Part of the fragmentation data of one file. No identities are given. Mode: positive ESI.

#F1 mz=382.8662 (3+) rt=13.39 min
productMz: [142.9481,164.9301,244.8962,262.9068,266.8782,284.8888,346.8451,364.8557]
int: [8.9,71.5,7.8,17.6,48.1,100.0,4.4,5.7]

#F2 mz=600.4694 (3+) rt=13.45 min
productMz: [133.0856,177.1120,284.8894,386.8373,404.8479,415.2544,600.4720]
int: [15.0,11.3,6.7,32.4,100.0,43.9,11.1]

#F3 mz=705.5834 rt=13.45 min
productMz: [103.0758,315.3510,320.7861,352.3531,442.1213,477.8132,705.5826]
int: [0.9,1.0,0.9,1.0,1.0,1.1,100.0]

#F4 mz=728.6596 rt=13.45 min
productMz: [57.0447,64.8912,112.0457,134.0756,298.7703,299.9326,389.2341]
int: [64.4,83.1,69.5,74.1,80.6,100.0,76.2]

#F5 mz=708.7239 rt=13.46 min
productMz: [60.0447,222.1032,312.3264,340.3583,368.3867,396.4180,495.2685,551.3295,607.4017,649.5911,649.8653,690.7139]
int: [4.7,4.2,6.2,6.2,4.7,5.9,9.6,5.9,5.3,5.7,4.8,100.0]

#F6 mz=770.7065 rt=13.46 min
productMz: [88.1122]
int: [100.0]

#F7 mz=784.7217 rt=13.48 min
productMz: [102.1279,519.3683]
int: [100.0,4.3]

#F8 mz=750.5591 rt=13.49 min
productMz: [88.1122]
int: [100.0]

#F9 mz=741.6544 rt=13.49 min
productMz: [59.0607,124.9149,607.1154]
int: [100.0,4.6,5.4]

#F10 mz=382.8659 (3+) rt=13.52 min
productMz: [142.9481,164.9301,244.8958,262.9069,266.8782,284.8888,346.8452,364.8549]
int: [8.6,67.3,5.4,17.7,41.9,100.0,4.2,5.2]

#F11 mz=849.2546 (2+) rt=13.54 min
productMz: [223.0637,225.0433,237.0795,281.0516,285.0098,286.0109,299.0616,341.0182,355.0703,356.0722,359.0297,360.0296,371.1013,384.2670,429.0915,430.0928,673.3733,1087.1908]
int: [12.4,6.6,79.0,8.3,14.1,6.6,30.9,10.2,100.0,43.5,32.5,11.2,10.7,6.5,12.2,8.1,8.1,8.5]

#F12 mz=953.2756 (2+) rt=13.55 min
productMz: [223.0637,225.0429,266.9996,281.0516,285.0099,299.0614,300.0637,341.0191,355.0700,356.0699,357.0680,359.0288,360.0302,361.0259,371.1012,415.0382,429.0879,430.0909]
int: [5.8,7.7,4.3,8.3,41.2,48.6,14.4,5.2,100.0,36.8,15.9,45.1,6.8,7.2,26.7,4.4,28.7,6.4]

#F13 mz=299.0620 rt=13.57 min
productMz: [57.0859,187.0004,281.0504,299.0618]
int: [2.5,2.2,27.4,100.0]

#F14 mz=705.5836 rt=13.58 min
productMz: [137.1198,169.2011,181.7927,397.6698,601.9519,705.5839]
int: [2.7,3.0,2.9,3.1,3.5,100.0]

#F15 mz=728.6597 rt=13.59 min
productMz: [50.9327,56.9116,103.9262,217.7855,660.5656]
int: [74.9,71.6,88.0,82.0,100.0]

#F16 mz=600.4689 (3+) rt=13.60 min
productMz: [133.0862,177.1117,284.8890,386.8358,404.8476,415.2554,600.4682,1745.9484]
int: [28.2,12.1,4.7,31.8,100.0,44.0,4.6,4.3]

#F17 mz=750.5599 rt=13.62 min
productMz: [88.1122]
int: [100.0]

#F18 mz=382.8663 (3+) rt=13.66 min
productMz: [142.9482,164.9301,244.8962,262.9066,266.8783,284.8888,364.8549]
int: [7.1,66.1,6.4,18.8,42.2,100.0,4.7]

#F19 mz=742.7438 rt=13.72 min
productMz: [60.0811,97.8975,142.9481,408.8159,426.8295,446.8987,464.1278,510.7647,528.7783,546.7888,695.3245]
int: [7.5,6.3,9.3,9.3,24.3,8.3,8.3,61.0,100.0,88.0,8.5]

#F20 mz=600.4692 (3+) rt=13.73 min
productMz: [133.0856,177.1117,386.8371,404.8473,415.2542,600.4706,1713.5811]
int: [18.9,13.5,34.1,100.0,36.1,12.5,4.5]

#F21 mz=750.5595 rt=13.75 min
productMz: [88.1122]
int: [100.0]

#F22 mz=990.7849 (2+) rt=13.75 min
productMz: [223.0636,225.0427,281.0514,285.0093,299.0623,300.0637,341.0184,355.0702,356.0706,357.0683,359.0283,360.0300,361.0272,371.1024,372.1050,429.0878,430.0905,431.0912]
int: [9.3,8.2,9.3,28.7,41.3,12.9,14.4,100.0,39.7,17.5,45.4,17.7,4.4,19.6,4.7,26.1,10.4,4.9]

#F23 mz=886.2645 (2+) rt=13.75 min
productMz: [149.0442,223.0635,225.0434,237.0793,238.0798,281.0524,285.0105,299.0613,341.0201,355.0704,356.0711,359.0286,360.0290,371.1012,429.0889,430.0950,672.6858,1168.9489]
int: [5.4,9.1,8.4,60.9,18.3,6.2,23.0,37.3,6.0,100.0,24.4,44.4,13.9,17.0,21.9,6.4,18.3,5.0]

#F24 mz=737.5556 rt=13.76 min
productMz: [59.0407,59.9021,74.0966,86.0134,290.8291,305.2885,313.1613,524.1588,737.5555]
int: [3.4,3.3,3.4,2.6,3.4,4.7,3.7,4.1,100.0]

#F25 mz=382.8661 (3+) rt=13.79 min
productMz: [142.9481,164.9301,244.8961,262.9067,266.8782,284.8888,346.8448,364.8549]
int: [7.3,69.6,7.1,17.2,49.1,100.0,4.6,4.6]

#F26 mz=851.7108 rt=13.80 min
productMz: [208.1345,216.0143,243.2312,533.9836,667.4634,775.0586,851.7076]
int: [9.4,9.3,10.1,9.7,10.5,10.8,100.0]

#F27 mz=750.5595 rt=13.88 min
productMz: [88.1122]
int: [100.0]

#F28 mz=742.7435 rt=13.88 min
productMz: [61.9703,106.9214,127.8849,131.0081,149.8735,263.7213,426.8308,486.6934,510.7656,528.7776,546.7875]
int: [7.6,9.1,10.5,10.0,8.9,10.2,20.6,10.1,49.7,100.0,85.4]

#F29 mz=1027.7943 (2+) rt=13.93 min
productMz: [223.0634,225.0430,281.0512,285.0096,286.0096,299.0618,300.0641,341.0192,355.0700,356.0703,357.0678,359.0289,360.0290,361.0280,371.1001,429.0876,430.0912,431.0877]
int: [9.8,12.2,4.7,33.6,12.5,50.5,10.1,11.0,100.0,38.8,22.2,49.4,16.4,4.7,19.1,28.7,10.6,4.6]

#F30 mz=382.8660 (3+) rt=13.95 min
productMz: [142.9483,164.9301,244.8965,262.9068,266.8783,284.8889,364.8558]
int: [9.4,69.3,6.2,18.3,45.1,100.0,5.2]

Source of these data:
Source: Homo sapiens
Instrument: Thermo Q Exactive Orbitrap
Study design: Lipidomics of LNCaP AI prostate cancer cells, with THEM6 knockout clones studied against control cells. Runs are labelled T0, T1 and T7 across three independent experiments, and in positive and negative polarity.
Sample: extract: butanol-methanol (1:1); material: LNCaP AI cells; method: positive polarity, reversed-phase C18; chromatography: Reversed phase; Acquity CSH C18 (100 x 2.1mm, 1.7um)
Project: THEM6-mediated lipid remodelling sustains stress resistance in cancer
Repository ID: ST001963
